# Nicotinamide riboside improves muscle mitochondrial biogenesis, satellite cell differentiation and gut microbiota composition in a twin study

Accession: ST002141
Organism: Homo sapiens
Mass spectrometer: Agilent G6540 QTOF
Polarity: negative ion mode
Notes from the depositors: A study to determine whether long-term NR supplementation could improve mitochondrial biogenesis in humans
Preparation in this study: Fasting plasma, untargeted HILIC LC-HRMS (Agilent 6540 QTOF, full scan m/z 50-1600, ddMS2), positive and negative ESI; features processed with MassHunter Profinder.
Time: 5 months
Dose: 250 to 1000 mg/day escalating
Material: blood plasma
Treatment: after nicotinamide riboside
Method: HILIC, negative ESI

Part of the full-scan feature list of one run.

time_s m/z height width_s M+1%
27 879.006 1.3e3 26 -
27 821.006 1.3e3 13 -
27 836.997 1.3e3 16 -
27 944.992 1.3e3 8 -
27 802.999 1.3e3 12 -
27 894.998 1.2e3 26 -
27 883.007 1.2e3 19 -
27 907.007 1.1e3 50 -
27 915.012 1.1e3 16 -
27 779.001 1.6e3 46 -
27 666.999 1.6e3 27 -
27 735.000 1.5e3 32 -
27 865.006 1.5e3 27 -
27 805.003 1.5e3 18 -
27 793.005 1.4e3 6 -
27 685.000 1.4e3 20 -
27 831.004 1.4e3 39 -
27 875.005 1.4e3 21 -
27 877.005 1.3e3 50 -
27 973.010 1.3e3 10 -
27 1001.009 1.3e3 23 -
27 909.012 1.3e3 2 -
27 885.010 1.3e3 23 -
27 310.991 1.3e3 23 -
27 975.005 1.2e3 41 -
27 853.005 1.2e3 25 -
27 913.004 1.2e3 19 -
27 1023.006 1.2e3 67 -
27 1021.012 1.1e3 22 -
27 190.993 1.1e3 5 -
27 959.008 1.1e3 23 -
27 935.014 1.1e3 5 -
27 965.012 1.1e3 4 -
27 903.007 1.1e3 44 -
27 969.005 1.0e3 7 -
27 1051.005 1.0e3 11 -
28 525.001 1.6e3 4 -
28 787.005 1.6e3 56 -
28 843.004 1.6e3 10 -
28 745.003 1.6e3 37 -
28 737.001 1.6e3 18 -
28 272.998 1.5e3 6 -
28 791.003 1.5e3 51 -
28 777.005 1.5e3 46 -
28 753.005 1.4e3 14 -
28 799.007 1.4e3 6 -
28 849.005 1.4e3 59 -
28 873.006 1.3e3 35 -
28 252.989 1.2e3 7 -
28 917.010 1.2e3 19 -
28 929.003 1.2e3 5 -
28 889.003 1.1e3 21 -
28 985.014 1.1e3 9 -
28 1047.002 1.1e3 5 -
28 1013.013 1.0e3 9 -
28 1055.014 1.0e3 7 -
28 977.012 1.0e3 21 -
28 176.998 9.9e2 29 -
29 823.001 1.4e3 18 -
29 953.006 1.3e3 24 -
29 987.010 1.1e3 13 -
29 1053.009 1.1e3 9 -
29 1015.009 1.0e3 41 -
29 951.008 1.0e3 28 -
29 947.005 1.0e3 51 -
29 955.014 1.0e3 10 -
29 941.013 1.3e3 12 -
29 224.996 1.3e3 6 -
29 885.001 1.1e3 6 -
29 1029.001 1.1e3 10 -
29 933.006 1.1e3 30 -
30 442.991 1.4e3 3 -
30 839.004 1.3e3 32 -
30 981.008 1.0e3 26 -
30 925.006 1.0e3 46 -
32 500.998 1.3e3 5 -
32 929.007 1.1e3 11 -
32 999.007 1.0e3 20 -
33 290.996 1.6e3 6 -
33 298.993 1.2e3 9 -
33 919.011 1.2e3 12 -
33 927.003 1.1e3 15 -
33 915.007 1.0e3 39 -
33 859.006 1.2e3 27 -
34 751.007 1.2e3 2 -
34 949.005 1.1e3 9 -
35 798.994 1.2e3 4 -
36 909.008 1.1e3 45 -
37 937.017 1.1e3 6 -
38 721.010 1.2e3 7 -
39 652.998 1.5e3 31 -
39 731.005 1.4e3 16 -
39 348.998 1.4e3 6 -
39 759.009 1.3e3 18 -
39 785.003 1.2e3 34 -
40 412.992 1.5e3 15 -
40 310.992 1.5e3 4 -
40 750.999 1.4e3 7 -
40 223.000 1.3e3 7 -
40 765.004 1.3e3 31 -
